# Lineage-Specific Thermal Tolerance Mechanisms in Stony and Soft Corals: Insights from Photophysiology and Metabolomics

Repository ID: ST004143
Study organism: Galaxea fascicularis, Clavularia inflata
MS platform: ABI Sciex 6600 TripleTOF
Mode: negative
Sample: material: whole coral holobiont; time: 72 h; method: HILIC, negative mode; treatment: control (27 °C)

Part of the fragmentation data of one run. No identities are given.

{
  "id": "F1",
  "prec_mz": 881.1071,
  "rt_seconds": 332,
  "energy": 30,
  "ions": {"156.9981": 188, "587.1738": 485, "587.2010": 242, "625.1408": 1000, "723.1248": 941}
}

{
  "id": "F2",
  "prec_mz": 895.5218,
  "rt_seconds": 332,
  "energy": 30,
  "ions": {"156.9905": 53, "851.4915": 308, "892.6620": 21, "895.5311": 1000}
}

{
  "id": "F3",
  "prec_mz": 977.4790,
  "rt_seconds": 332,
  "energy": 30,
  "ions": {"721.2547": 1000}
}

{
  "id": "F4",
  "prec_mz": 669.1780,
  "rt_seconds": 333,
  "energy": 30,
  "ions": {"587.1663": 66, "609.1605": 178, "625.1433": 1000}
}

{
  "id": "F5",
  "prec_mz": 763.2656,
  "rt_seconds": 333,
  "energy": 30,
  "ions": {"131.0459": 98, "175.0719": 1000, "745.0670": 116}
}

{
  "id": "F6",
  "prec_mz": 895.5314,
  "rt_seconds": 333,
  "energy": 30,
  "ions": {"691.7683": 27, "851.4622": 12, "851.5076": 175, "895.5299": 1000}
}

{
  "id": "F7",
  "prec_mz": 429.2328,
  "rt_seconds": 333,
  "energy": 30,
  "ions": {"59.0183": 611, "158.0618": 1000}
}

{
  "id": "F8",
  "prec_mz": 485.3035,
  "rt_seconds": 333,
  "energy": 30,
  "ions": {"145.1031": 897, "228.1707": 1000, "229.1617": 501, "451.2616": 703}
}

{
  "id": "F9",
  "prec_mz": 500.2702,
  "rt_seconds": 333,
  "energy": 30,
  "ions": {"116.9601": 193, "128.0352": 51, "236.8580": 138, "369.1818": 172, "482.2402": 294, "500.2666": 1000}
}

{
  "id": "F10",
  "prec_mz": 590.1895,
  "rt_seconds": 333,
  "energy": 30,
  "ions": {"131.0337": 70, "440.1476": 192, "560.3200": 217, "590.1900": 1000}
}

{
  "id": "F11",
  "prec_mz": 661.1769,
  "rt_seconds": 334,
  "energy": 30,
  "ions": {"72.9915": 1000, "156.9883": 179, "587.1691": 604, "587.1998": 230, "617.3019": 295, "661.1815": 183}
}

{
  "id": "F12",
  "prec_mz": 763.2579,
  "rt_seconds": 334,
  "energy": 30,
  "ions": {"59.0134": 40, "153.0667": 49, "175.0734": 1000, "763.2473": 361}
}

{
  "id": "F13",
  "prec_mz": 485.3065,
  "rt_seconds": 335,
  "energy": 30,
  "ions": {"145.0967": 78, "228.1727": 83, "485.3107": 1000}
}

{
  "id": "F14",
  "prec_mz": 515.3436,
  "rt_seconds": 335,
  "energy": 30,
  "ions": {"145.0998": 54, "186.1230": 146, "315.2009": 204, "328.9303": 60, "369.2058": 95, "471.2907": 1000, "485.3108": 598, "497.3130": 385}
}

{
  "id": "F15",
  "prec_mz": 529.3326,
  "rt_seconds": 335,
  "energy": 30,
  "ions": {"311.1530": 97, "485.3084": 1000}
}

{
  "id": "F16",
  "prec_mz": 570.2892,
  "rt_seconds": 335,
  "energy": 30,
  "ions": {"526.2405": 92, "526.2621": 499, "526.2930": 37, "570.2882": 1000}
}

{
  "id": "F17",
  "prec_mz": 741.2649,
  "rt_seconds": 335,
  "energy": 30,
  "ions": {"153.0727": 93, "587.1718": 955, "587.2003": 1000, "741.2612": 102}
}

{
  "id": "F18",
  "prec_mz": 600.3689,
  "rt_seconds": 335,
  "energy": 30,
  "ions": {"404.8147": 19, "556.2933": 200, "570.3290": 22, "570.3483": 129, "570.3641": 22, "570.3765": 135, "600.3738": 1000}
}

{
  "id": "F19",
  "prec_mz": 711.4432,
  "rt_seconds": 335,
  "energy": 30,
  "ions": {"711.3058": 108, "711.3401": 162, "711.3718": 121, "711.4162": 297, "711.4450": 1000}
}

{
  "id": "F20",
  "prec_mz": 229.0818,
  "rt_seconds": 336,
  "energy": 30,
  "ions": {"42.0008": 1000, "145.0613": 465}
}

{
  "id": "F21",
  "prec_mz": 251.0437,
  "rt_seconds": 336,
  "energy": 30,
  "ions": {"61.9874": 1000}
}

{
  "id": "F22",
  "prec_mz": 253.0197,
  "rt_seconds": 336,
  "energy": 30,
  "ions": {"59.0140": 232, "109.0789": 1000, "153.0660": 499}
}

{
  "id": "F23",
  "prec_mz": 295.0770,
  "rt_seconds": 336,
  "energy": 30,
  "ions": {"59.0113": 621, "60.9956": 316, "153.0677": 1000}
}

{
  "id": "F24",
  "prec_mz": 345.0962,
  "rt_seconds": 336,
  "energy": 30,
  "ions": {"220.8917": 1000}
}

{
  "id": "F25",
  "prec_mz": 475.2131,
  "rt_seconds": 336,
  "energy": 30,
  "ions": {"445.1923": 596, "475.2086": 1000}
}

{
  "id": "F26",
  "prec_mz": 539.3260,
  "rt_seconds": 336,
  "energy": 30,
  "ions": {"228.1661": 328, "228.1818": 266, "382.2487": 265, "537.6216": 63, "539.3201": 1000}
}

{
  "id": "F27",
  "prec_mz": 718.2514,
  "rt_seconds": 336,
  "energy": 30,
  "ions": {"130.0602": 86, "587.1886": 1000}
}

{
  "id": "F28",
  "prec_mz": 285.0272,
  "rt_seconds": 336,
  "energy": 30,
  "ions": {"89.0453": 377, "225.0041": 1000}
}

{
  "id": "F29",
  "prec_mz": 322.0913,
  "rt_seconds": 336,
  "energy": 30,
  "ions": {"88.0410": 1000}
}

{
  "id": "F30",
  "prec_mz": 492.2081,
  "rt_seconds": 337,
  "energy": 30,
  "ions": {"128.0350": 87, "448.2569": 486, "474.1967": 1000}
}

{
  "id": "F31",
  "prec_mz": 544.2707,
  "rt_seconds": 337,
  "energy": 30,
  "ions": {"443.2247": 118, "471.2972": 212, "497.3031": 62, "500.2543": 1000, "500.2993": 62, "544.2769": 342}
}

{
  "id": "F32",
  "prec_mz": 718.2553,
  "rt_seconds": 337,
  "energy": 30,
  "ions": {"130.0616": 121, "587.1846": 1000}
}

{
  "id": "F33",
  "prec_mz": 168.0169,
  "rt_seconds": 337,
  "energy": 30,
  "ions": {"41.0143": 1000}
}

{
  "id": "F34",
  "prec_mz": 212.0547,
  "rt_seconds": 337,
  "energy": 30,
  "ions": {"82.9968": 448, "88.0420": 1000}
}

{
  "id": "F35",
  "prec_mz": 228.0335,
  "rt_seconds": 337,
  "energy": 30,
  "ions": {"41.0139": 40, "87.7707": 59, "88.0405": 1000}
}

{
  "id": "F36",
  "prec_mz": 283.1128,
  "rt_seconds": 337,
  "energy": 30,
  "ions": {"88.0402": 1000, "112.0530": 79, "130.0618": 121}
}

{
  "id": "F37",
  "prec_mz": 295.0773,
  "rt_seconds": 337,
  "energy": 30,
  "ions": {"97.0247": 1000, "109.0762": 795, "166.0698": 981}
}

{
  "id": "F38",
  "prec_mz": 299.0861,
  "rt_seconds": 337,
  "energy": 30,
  "ions": {"88.0403": 1000, "130.0648": 87}
}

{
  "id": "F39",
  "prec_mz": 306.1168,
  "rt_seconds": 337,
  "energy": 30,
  "ions": {"88.0385": 1000, "130.0620": 243}
}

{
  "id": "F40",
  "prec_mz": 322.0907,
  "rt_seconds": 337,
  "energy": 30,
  "ions": {"88.0407": 1000, "109.0820": 326, "130.0630": 267}
}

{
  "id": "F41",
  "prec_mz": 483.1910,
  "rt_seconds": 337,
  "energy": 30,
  "ions": {"88.0339": 128, "88.0406": 128, "89.0195": 86, "101.0253": 182, "130.0637": 362, "142.0534": 1000, "149.0429": 443, "379.1199": 265, "439.1953": 380}
}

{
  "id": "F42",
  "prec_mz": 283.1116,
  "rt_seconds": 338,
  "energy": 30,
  "ions": {"88.0400": 1000, "130.0622": 125}
}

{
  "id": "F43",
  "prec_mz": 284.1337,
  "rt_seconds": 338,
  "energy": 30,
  "ions": {"88.0404": 1000, "89.0433": 224}
}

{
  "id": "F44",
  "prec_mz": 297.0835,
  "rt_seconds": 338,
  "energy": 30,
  "ions": {"59.0130": 817, "198.8953": 1000}
}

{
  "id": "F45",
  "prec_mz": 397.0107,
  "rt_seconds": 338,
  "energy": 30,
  "ions": {"130.0534": 47, "317.0540": 1000}
}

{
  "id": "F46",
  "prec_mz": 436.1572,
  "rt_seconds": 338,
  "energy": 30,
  "ions": {"130.0593": 1000}
}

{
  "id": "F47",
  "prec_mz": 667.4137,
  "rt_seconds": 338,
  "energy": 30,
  "ions": {"667.3909": 299, "667.4194": 1000}
}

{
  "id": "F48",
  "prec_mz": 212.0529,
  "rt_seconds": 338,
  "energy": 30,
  "ions": {"88.0402": 1000}
}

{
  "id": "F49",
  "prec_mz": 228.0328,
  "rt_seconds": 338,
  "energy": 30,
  "ions": {"88.0413": 1000}
}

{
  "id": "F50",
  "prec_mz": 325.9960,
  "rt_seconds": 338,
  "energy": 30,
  "ions": {"70.0313": 860, "147.9975": 1000}
}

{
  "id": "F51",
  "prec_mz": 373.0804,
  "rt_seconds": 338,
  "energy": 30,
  "ions": {"59.0140": 344, "168.0153": 290, "319.0887": 1000, "329.1371": 406}
}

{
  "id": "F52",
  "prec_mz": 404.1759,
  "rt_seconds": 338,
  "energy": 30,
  "ions": {"61.9899": 296, "130.0622": 172, "130.0702": 86, "174.0928": 596, "360.1356": 571, "360.1573": 1000}
}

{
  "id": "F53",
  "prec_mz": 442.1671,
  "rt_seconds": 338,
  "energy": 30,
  "ions": {"130.0634": 1000}
}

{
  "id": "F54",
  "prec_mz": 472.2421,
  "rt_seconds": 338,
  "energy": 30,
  "ions": {"127.0511": 148, "131.0840": 151, "223.1026": 65, "227.1039": 132, "400.2440": 263, "442.2365": 184, "442.2683": 277, "454.2167": 93, "472.2377": 1000}
}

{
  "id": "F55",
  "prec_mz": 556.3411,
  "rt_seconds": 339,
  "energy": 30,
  "ions": {"344.1969": 22, "512.2783": 26, "556.3477": 1000}
}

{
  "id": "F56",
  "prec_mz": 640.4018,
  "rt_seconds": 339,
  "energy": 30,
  "ions": {"610.3922": 712, "640.4077": 1000}
}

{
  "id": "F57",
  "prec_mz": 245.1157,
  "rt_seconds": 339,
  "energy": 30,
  "ions": {"56.9984": 110, "60.9932": 152, "113.0349": 52, "114.0884": 208, "130.0905": 1000, "140.0781": 346, "148.9712": 178}
}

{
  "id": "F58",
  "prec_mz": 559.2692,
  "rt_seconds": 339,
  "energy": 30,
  "ions": {"515.2487": 360, "515.3263": 540, "529.2675": 243, "541.2670": 246, "559.2627": 1000}
}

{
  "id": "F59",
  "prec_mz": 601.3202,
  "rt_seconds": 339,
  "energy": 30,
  "ions": {"127.0558": 48, "361.0426": 403, "557.2534": 1000, "557.3517": 450}
}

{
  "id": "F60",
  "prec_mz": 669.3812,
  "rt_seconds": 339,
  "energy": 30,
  "ions": {"609.1674": 34, "669.3881": 1000}
}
